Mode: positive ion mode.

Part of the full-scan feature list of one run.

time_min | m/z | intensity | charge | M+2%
8.30 | 199.029 | 1.7e6 | 1 | -
8.35 | 419.316 | 5.0e6 | 1 | -
8.35 | 236.939 | 4.9e6 | - | -
8.35 | 447.347 | 3.5e6 | - | -
8.35 | 304.892 | 1.6e6 | - | -
8.35 | 214.003 | 1.5e6 | - | -
8.40 | 186.956 | 8.7e6 | 1 | -
8.40 | 303.884 | 2.4e6 | - | -
8.40 | 169.977 | 1.6e6 | - | -
8.45 | 184.986 | 1.4e6 | 1 | 61
8.51 | 227.983 | 2.4e7 | - | -
8.51 | 199.988 | 7.9e6 | 1 | -
8.51 | 419.316 | 5.4e6 | 1 | -
8.51 | 182.985 | 4.0e6 | - | -
8.51 | 199.029 | 2.4e6 | 1 | -
8.51 | 300.202 | 1.9e6 | - | -
8.51 | 223.988 | 1.4e6 | - | -
8.56 | 199.987 | 1.5e6 | - | -
8.61 | 295.124 | 3.4e7 | 1 | 2
8.61 | 296.132 | 2.6e7 | - | -
8.61 | 102.349 | 1.4e6 | - | -
8.66 | 295.129 | 1.2e8 | 1 | 1
8.66 | 147.564 | 2.9e6 | - | -
8.72 | 296.132 | 1.6e7 | 1 | -
8.87 | 182.985 | 3.1e6 | 1 | -
8.87 | 186.956 | 1.5e6 | - | -
8.98 | 303.884 | 2.2e6 | 1 | -
8.98 | 282.910 | 1.8e6 | 1 | -
8.98 | 199.987 | 1.6e6 | - | -
9.03 | 227.983 | 2.4e7 | 1 | 1
9.03 | 199.988 | 7.6e6 | - | -
9.03 | 447.347 | 3.7e6 | - | -
9.03 | 169.977 | 1.7e6 | - | -
9.03 | 145.356 | 1.4e6 | - | -
9.08 | 186.956 | 9.3e6 | - | -
9.08 | 295.129 | 4.9e6 | - | -
9.08 | 182.985 | 3.5e6 | 1 | 39
9.08 | 458.185 | 2.0e6 | - | -
9.14 | 344.594 | 1.7e6 | - | -
9.19 | 344.228 | 6.0e6 | 1 | -
9.19 | 199.029 | 2.7e6 | 1 | -
9.19 | 420.319 | 1.9e6 | - | -
9.19 | 225.987 | 1.4e6 | - | -
9.24 | 295.129 | 2.4e6 | - | -
9.29 | 236.939 | 5.9e6 | - | -
9.29 | 344.093 | 4.6e6 | - | -
9.29 | 182.985 | 3.8e6 | - | -
9.29 | 228.986 | 1.4e6 | 1 | -
9.34 | 184.986 | 1.8e6 | - | -
9.40 | 419.316 | 6.2e6 | - | -
9.40 | 199.029 | 2.4e6 | - | -
9.45 | 227.983 | 2.6e7 | 1 | 1
9.50 | 186.956 | 9.3e6 | 1 | -
9.50 | 304.892 | 1.5e6 | - | -
9.55 | 236.939 | 5.6e6 | - | -
9.55 | 388.254 | 5.4e6 | - | -
9.55 | 420.143 | 1.4e6 | - | -
9.61 | 186.956 | 8.4e6 | 1 | -
9.61 | 303.884 | 2.0e6 | - | -
9.61 | 440.040 | 1.4e6 | - | -
9.66 | 182.985 | 4.2e6 | - | -
9.66 | 470.108 | 2.1e6 | - | -
9.71 | 388.254 | 9.4e6 | 1 | -
9.71 | 335.143 | 6.2e6 | - | -
9.71 | 338.135 | 5.0e6 | - | -
9.71 | 382.125 | 1.8e6 | - | -
9.71 | 344.093 | 1.7e6 | 2 | -
9.71 | 145.354 | 1.4e6 | - | -
9.82 | 424.171 | 3.4e6 | - | -
9.87 | 225.076 | 1.9e6 | - | -
9.87 | 404.155 | 1.3e6 | - | -
9.92 | 184.986 | 1.6e6 | - | -
9.92 | 380.094 | 1.4e6 | - | -
9.97 | 470.108 | 7.3e6 | 1 | 14
9.97 | 199.988 | 7.0e6 | 1 | -
9.97 | 277.965 | 1.9e6 | - | -
10.03 | 227.983 | 2.2e7 | - | -
10.03 | 303.884 | 2.1e6 | - | -
10.08 | 432.280 | 1.2e7 | 1 | -
10.08 | 182.985 | 3.8e6 | - | -
10.08 | 169.977 | 1.7e6 | - | -
10.13 | 415.254 | 2.5e6 | - | -
10.13 | 145.352 | 1.4e6 | - | -
10.18 | 380.094 | 2.3e7 | 1 | 9
10.18 | 199.988 | 5.3e6 | 1 | -
10.18 | 236.938 | 4.8e6 | - | -
10.39 | 227.983 | 2.2e7 | - | -
10.39 | 419.316 | 5.6e6 | 1 | -
10.39 | 182.985 | 3.6e6 | 1 | -
10.39 | 303.884 | 2.3e6 | - | -
10.50 | 459.280 | 3.0e6 | - | -
10.50 | 214.003 | 1.5e6 | - | -
10.55 | 476.306 | 1.1e7 | - | -
10.55 | 199.988 | 6.5e6 | - | -
10.55 | 277.965 | 1.7e6 | - | -
10.60 | 227.983 | 2.1e7 | 1 | -
10.60 | 186.956 | 9.3e6 | 1 | -
10.60 | 304.891 | 1.7e6 | - | -
10.66 | 236.939 | 5.6e6 | - | -
10.66 | 225.987 | 1.3e6 | - | -
10.71 | 418.247 | 1.5e6 | - | -
10.81 | 361.554 | 1.7e7 | 1 | 15
10.81 | 303.050 | 3.0e6 | 1 | -
10.81 | 655.115 | 2.8e6 | - | -
10.87 | 353.568 | 7.0e6 | - | -
10.87 | 362.554 | 6.3e6 | - | -
10.87 | 680.067 | 4.2e6 | 1 | -
10.87 | 646.129 | 2.6e6 | 2 | -
10.87 | 653.611 | 1.8e6 | - | -
11.02 | 199.988 | 4.8e6 | - | -
11.08 | 479.118 | 5.4e6 | - | -
11.08 | 642.175 | 3.7e6 | - | -
11.08 | 368.562 | 1.9e6 | - | -
11.08 | 186.956 | 1.4e6 | - | -
11.13 | 186.956 | 7.5e6 | 1 | -
11.13 | 236.939 | 4.5e6 | - | -
11.18 | 565.362 | 1.9e6 | - | -
11.23 | 199.988 | 6.4e6 | - | -
11.23 | 282.910 | 1.8e6 | 1 | 25
11.29 | 227.983 | 1.8e7 | - | -
11.29 | 419.316 | 4.9e6 | 1 | -
11.29 | 182.985 | 3.6e6 | 1 | 39
11.29 | 199.029 | 2.0e6 | - | -
11.29 | 303.884 | 1.9e6 | - | -
11.29 | 277.965 | 1.7e6 | - | -
11.29 | 304.891 | 1.6e6 | - | -
11.29 | 273.167 | 1.4e6 | - | -
11.34 | 236.939 | 4.5e6 | - | -
11.34 | 470.108 | 3.4e6 | 1 | 13
11.39 | 506.299 | 2.3e6 | - | -
11.44 | 227.983 | 1.9e7 | 1 | -
11.44 | 608.385 | 5.8e6 | 1 | -
11.44 | 470.109 | 4.2e6 | 1 | 10
11.44 | 251.185 | 3.0e6 | - | -
11.44 | 303.884 | 2.0e6 | - | -
11.55 | 184.986 | 1.4e6 | - | -
11.60 | 251.185 | 4.5e6 | 1 | -
11.60 | 273.167 | 4.3e6 | 1 | -
11.60 | 447.347 | 2.9e6 | - | -
11.60 | 169.977 | 1.7e6 | - | -
11.65 | 550.326 | 2.0e6 | - | -
11.65 | 214.003 | 1.4e6 | - | -
11.65 | 420.319 | 1.4e6 | - | -
11.71 | 652.412 | 3.2e6 | - | -
11.76 | 282.910 | 1.8e6 | - | -
11.91 | 227.983 | 1.6e7 | - | -
11.91 | 186.956 | 7.0e6 | - | -
11.91 | 169.977 | 1.7e6 | 1 | -
11.91 | 696.438 | 1.7e6 | - | -
12.02 | 227.983 | 1.6e7 | 1 | -
12.07 | 214.003 | 1.7e6 | - | -
12.07 | 300.144 | 1.4e6 | - | -
12.12 | 465.103 | 3.3e6 | - | -
12.12 | 303.884 | 1.5e6 | - | -
12.12 | 379.249 | 1.5e6 | 2 | -
12.23 | 186.956 | 7.8e6 | - | -
12.23 | 419.087 | 1.3e6 | - | -
12.28 | 199.988 | 5.7e6 | - | -
12.33 | 419.316 | 4.4e6 | - | -
12.33 | 236.939 | 3.8e6 | - | -
12.33 | 300.144 | 1.5e6 | 1 | 11
12.33 | 401.262 | 1.5e6 | - | -
12.44 | 145.340 | 1.5e6 | - | -
12.44 | 282.910 | 1.4e6 | - | -
12.49 | 186.956 | 7.0e6 | 1 | -
12.49 | 169.977 | 2.0e6 | - | -
12.49 | 303.884 | 1.5e6 | - | -
12.49 | 145.339 | 1.4e6 | - | -
12.54 | 214.003 | 1.7e6 | - | -
12.60 | 227.983 | 1.6e7 | - | -
12.65 | 447.347 | 2.6e6 | - | -
12.70 | 236.939 | 4.0e6 | - | -
12.70 | 277.965 | 1.5e6 | - | -
12.70 | 445.288 | 1.4e6 | - | -
12.70 | 282.910 | 1.4e6 | - | -
12.81 | 199.988 | 4.7e6 | 1 | -
12.91 | 224.186 | 6.0e6 | 1 | -
12.91 | 207.159 | 5.2e6 | 1 | -
12.91 | 229.141 | 2.1e6 | 1 | -
12.91 | 169.977 | 1.5e6 | - | -
13.02 | 303.050 | 4.0e6 | - | -
13.02 | 465.100 | 1.7e6 | - | -
13.07 | 465.103 | 3.8e7 | - | -
13.07 | 259.511 | 1.6e6 | 2 | -
13.17 | 331.209 | 3.1e6 | 1 | -
13.17 | 145.336 | 1.3e6 | - | -
13.23 | 227.983 | 1.3e7 | - | -
13.23 | 309.227 | 3.1e6 | 1 | -
13.23 | 326.254 | 2.1e6 | 1 | -
13.23 | 447.347 | 2.1e6 | - | -
13.28 | 182.985 | 2.7e6 | - | -
13.28 | 214.003 | 1.5e6 | - | -
13.33 | 262.987 | 2.1e6 | 1 | -
13.38 | 303.884 | 1.3e6 | - | -
13.49 | 479.118 | 1.8e7 | - | -
13.65 | 214.003 | 2.0e6 | 1 | -
13.65 | 145.333 | 1.4e6 | - | -
13.70 | 282.910 | 1.5e6 | - | -
13.70 | 303.884 | 1.4e6 | - | -
13.75 | 169.977 | 1.8e6 | - | -
13.80 | 227.983 | 1.4e7 | - | -
13.80 | 419.316 | 3.7e6 | 1 | -
13.80 | 199.029 | 1.7e6 | - | -
13.86 | 186.956 | 6.5e6 | - | -
13.86 | 182.985 | 2.8e6 | 1 | 51
13.86 | 447.347 | 2.6e6 | - | -
13.86 | 419.087 | 1.6e6 | 1 | -
13.86 | 277.965 | 1.5e6 | - | -
13.96 | 145.332 | 1.4e6 | - | -
14.01 | 236.939 | 3.6e6 | - | -
14.12 | 182.985 | 2.8e6 | - | -
14.28 | 454.113 | 1.1e7 | - | -
14.28 | 456.109 | 1.4e6 | - | -
14.38 | 169.977 | 1.9e6 | - | -
14.43 | 303.884 | 1.4e6 | - | -
14.48 | 456.129 | 1.9e6 | - | -
14.48 | 184.986 | 1.3e6 | - | -
14.54 | 438.176 | 2.0e6 | - | -
14.54 | 293.196 | 1.4e6 | - | -
14.69 | 384.296 | 1.9e6 | - | -
14.75 | 186.956 | 6.3e6 | - | -
14.75 | 182.985 | 2.7e6 | - | -
14.85 | 282.910 | 1.6e6 | - | -
14.90 | 214.003 | 2.1e6 | 1 | -
14.96 | 236.939 | 3.6e6 | - | -
15.01 | 199.029 | 1.8e6 | 1 | -
15.01 | 145.329 | 1.4e6 | - | -
15.06 | 186.956 | 6.6e6 | - | -
15.06 | 199.988 | 5.9e6 | - | -
15.11 | 227.983 | 1.3e7 | - | -
15.22 | 182.985 | 2.8e6 | 1 | -
15.32 | 199.029 | 1.5e6 | - | -
15.48 | 235.028 | 1.7e6 | - | -
15.64 | 169.977 | 1.8e6 | - | -
15.69 | 214.003 | 2.1e6 | - | -
15.74 | 199.988 | 4.9e6 | - | -
15.80 | 419.316 | 3.8e6 | - | -
15.90 | 182.985 | 2.6e6 | - | -
15.90 | 199.029 | 1.5e6 | - | -
15.95 | 214.004 | 2.3e6 | - | -
16.06 | 303.884 | 1.5e6 | - | -
16.11 | 227.983 | 1.3e7 | - | -
16.11 | 199.988 | 5.1e6 | - | -
16.16 | 236.939 | 3.3e6 | - | -
16.16 | 447.347 | 2.1e6 | - | -
16.16 | 282.910 | 1.7e6 | - | -
16.16 | 145.324 | 1.4e6 | - | -
16.22 | 214.003 | 2.3e6 | 1 | -
16.27 | 236.939 | 2.9e6 | 1 | 8
16.43 | 169.977 | 1.9e6 | - | -
16.48 | 222.170 | 2.0e6 | - | -
16.48 | 282.910 | 1.8e6 | - | -
16.58 | 214.003 | 2.2e6 | - | -
16.74 | 227.983 | 1.1e7 | - | -
16.79 | 199.988 | 5.2e6 | - | -
16.79 | 244.191 | 4.2e6 | - | -
16.79 | 145.321 | 1.4e6 | - | -
16.84 | 199.029 | 1.8e6 | - | -
16.90 | 227.983 | 1.1e7 | - | -
16.95 | 182.985 | 2.5e6 | - | -
16.95 | 282.910 | 1.8e6 | 1 | -
17.00 | 186.956 | 5.5e6 | - | -
17.26 | 214.003 | 2.1e6 | - | -
17.26 | 359.030 | 1.9e6 | - | -
17.26 | 303.884 | 1.4e6 | - | -
17.42 | 199.988 | 5.4e6 | - | -
17.42 | 169.977 | 2.1e6 | 1 | -
17.47 | 186.956 | 5.7e6 | - | -
17.47 | 304.285 | 1.4e6 | - | -
17.58 | 186.956 | 5.1e6 | - | -
17.58 | 184.986 | 1.4e6 | - | -
17.63 | 227.983 | 1.1e7 | - | -
17.63 | 236.939 | 3.1e6 | - | -
17.63 | 214.003 | 2.4e6 | 1 | -
17.68 | 199.988 | 5.4e6 | - | -
17.68 | 447.347 | 2.2e6 | - | -
17.68 | 282.910 | 1.7e6 | - | -
17.68 | 303.884 | 1.3e6 | - | -
17.79 | 227.983 | 1.1e7 | - | -
17.79 | 236.938 | 2.8e6 | - | -
17.84 | 214.003 | 1.9e6 | - | -
17.95 | 145.318 | 1.4e6 | - | -
18.00 | 228.196 | 1.8e6 | 1 | -
18.00 | 199.029 | 1.5e6 | - | -
18.10 | 236.939 | 3.1e6 | - | -
18.21 | 419.316 | 3.4e6 | - | -
18.26 | 182.985 | 2.2e6 | - | -
18.37 | 318.300 | 2.4e7 | 1 | -
18.37 | 214.090 | 9.2e6 | 1 | -
18.37 | 354.033 | 2.3e6 | 1 | -
18.42 | 196.048 | 2.1e6 | - | -
18.42 | 214.089 | 2.0e6 | - | -
18.47 | 236.939 | 2.9e6 | - | -
18.47 | 214.003 | 1.6e6 | - | -
18.52 | 199.988 | 3.3e6 | - | -
18.52 | 342.300 | 1.3e6 | - | -
18.63 | 214.003 | 2.3e6 | - | -
18.63 | 169.977 | 1.8e6 | - | -
18.68 | 186.956 | 4.8e6 | 1 | -
18.73 | 316.284 | 3.0e6 | 1 | -
18.79 | 182.985 | 2.1e6 | 1 | -
18.79 | 298.274 | 1.7e6 | - | -
18.79 | 227.982 | 1.6e6 | - | -
18.89 | 186.956 | 4.8e6 | - | -
18.89 | 419.316 | 3.3e6 | - | -
18.89 | 214.003 | 1.9e6 | 1 | -
18.94 | 282.910 | 1.6e6 | - | -
19.00 | 172.160 | 3.1e6 | - | -
19.10 | 227.983 | 1.0e7 | 1 | -
19.15 | 199.029 | 1.4e6 | - | -
19.21 | 236.939 | 2.8e6 | 1 | -
19.21 | 214.003 | 1.9e6 | - | -
19.36 | 342.300 | 9.3e6 | 1 | -
19.36 | 324.290 | 3.8e6 | - | -
19.42 | 282.910 | 1.8e6 | - | -
19.47 | 199.029 | 1.4e6 | - | -
19.52 | 199.988 | 4.7e6 | - | -
19.57 | 227.983 | 9.4e6 | - | -
19.63 | 419.316 | 3.3e6 | - | -
19.83 | 199.988 | 4.4e6 | - | -
19.89 | 227.983 | 9.2e6 | - | -
19.89 | 182.985 | 2.3e6 | - | -
19.89 | 214.003 | 2.1e6 | - | -
19.94 | 145.313 | 1.4e6 | - | -
19.99 | 169.977 | 1.9e6 | - | -
20.04 | 306.264 | 3.5e6 | - | -
20.10 | 329.005 | 1.9e6 | - | -
20.15 | 327.008 | 2.2e6 | - | -
20.25 | 214.004 | 2.1e6 | - | -
20.31 | 182.985 | 2.0e6 | - | -
20.36 | 419.316 | 3.4e6 | - | -
20.41 | 227.983 | 9.0e6 | - | -
20.41 | 199.988 | 5.0e6 | - | -
20.41 | 169.977 | 1.8e6 | - | -
20.52 | 186.956 | 4.8e6 | - | -
20.62 | 227.983 | 9.1e6 | - | -
20.67 | 236.938 | 2.0e6 | - | -
20.73 | 217.180 | 5.5e6 | 1 | -
20.78 | 357.123 | 4.3e6 | - | -
20.78 | 239.162 | 2.4e6 | - | -
21.15 | 199.988 | 4.5e6 | - | -
21.15 | 282.910 | 1.9e6 | - | -
21.20 | 236.939 | 2.2e6 | - | -
21.20 | 182.985 | 2.0e6 | - | -
21.30 | 217.180 | 9.6e6 | 1 | -
21.30 | 357.123 | 5.2e6 | - | -
21.30 | 199.169 | 4.6e6 | 1 | -
21.41 | 217.180 | 3.6e6 | - | -
21.46 | 145.310 | 1.4e6 | - | -
21.51 | 199.988 | 3.5e6 | - | -
21.51 | 215.164 | 2.6e6 | 1 | -
21.57 | 299.081 | 2.0e6 | - | -
21.62 | 145.310 | 1.5e6 | - | -
21.67 | 419.316 | 2.8e6 | - | -
21.72 | 354.285 | 5.1e6 | - | -
21.72 | 186.956 | 3.9e6 | - | -
21.72 | 236.938 | 1.7e6 | - | -
21.72 | 217.179 | 1.4e6 | - | -
21.78 | 227.982 | 1.8e6 | - | -
21.83 | 355.288 | 4.4e6 | - | -
21.83 | 368.301 | 1.9e6 | - | -
21.83 | 359.240 | 1.8e6 | - | -
21.99 | 214.004 | 2.0e6 | - | -
22.04 | 169.977 | 1.8e6 | - | -
22.09 | 227.983 | 8.0e6 | 1 | -
22.09 | 186.956 | 4.4e6 | 1 | -
22.14 | 199.988 | 4.1e6 | - | -
22.14 | 199.029 | 1.3e6 | - | -
22.19 | 182.985 | 2.1e6 | - | -
22.30 | 186.956 | 3.8e6 | - | -
22.30 | 227.982 | 1.4e6 | - | -
22.35 | 184.986 | 1.4e6 | - | -
22.40 | 266.244 | 1.5e6 | 1 | -
22.46 | 282.910 | 2.0e6 | - | -
22.51 | 214.003 | 1.9e6 | - | -
22.51 | 145.309 | 1.4e6 | - | -
22.56 | 419.316 | 3.6e6 | - | -
22.61 | 447.347 | 2.5e6 | - | -
22.67 | 223.064 | 1.6e6 | - | -
22.72 | 227.983 | 7.6e6 | 1 | -
22.82 | 182.985 | 1.9e6 | - | -
22.93 | 214.003 | 2.0e6 | - | -
22.93 | 236.939 | 1.9e6 | - | -
22.98 | 186.956 | 3.8e6 | - | -
22.98 | 145.308 | 1.5e6 | - | -
23.03 | 266.244 | 1.5e6 | - | -
23.09 | 169.977 | 1.8e6 | - | -
23.24 | 227.983 | 7.7e6 | 1 | -
23.24 | 236.939 | 2.0e6 | - | -
23.45 | 182.985 | 2.1e6 | - | -
23.45 | 214.003 | 1.6e6 | - | -
23.51 | 419.316 | 3.4e6 | - | -
23.51 | 145.306 | 1.4e6 | - | -
23.61 | 237.185 | 2.8e6 | 1 | -
23.61 | 267.172 | 2.2e6 | - | -
23.61 | 282.910 | 1.9e6 | - | -
23.61 | 368.292 | 1.8e6 | - | -
23.66 | 236.938 | 1.4e6 | - | -
23.77 | 199.988 | 3.5e6 | - | -
23.77 | 213.185 | 2.6e6 | - | -
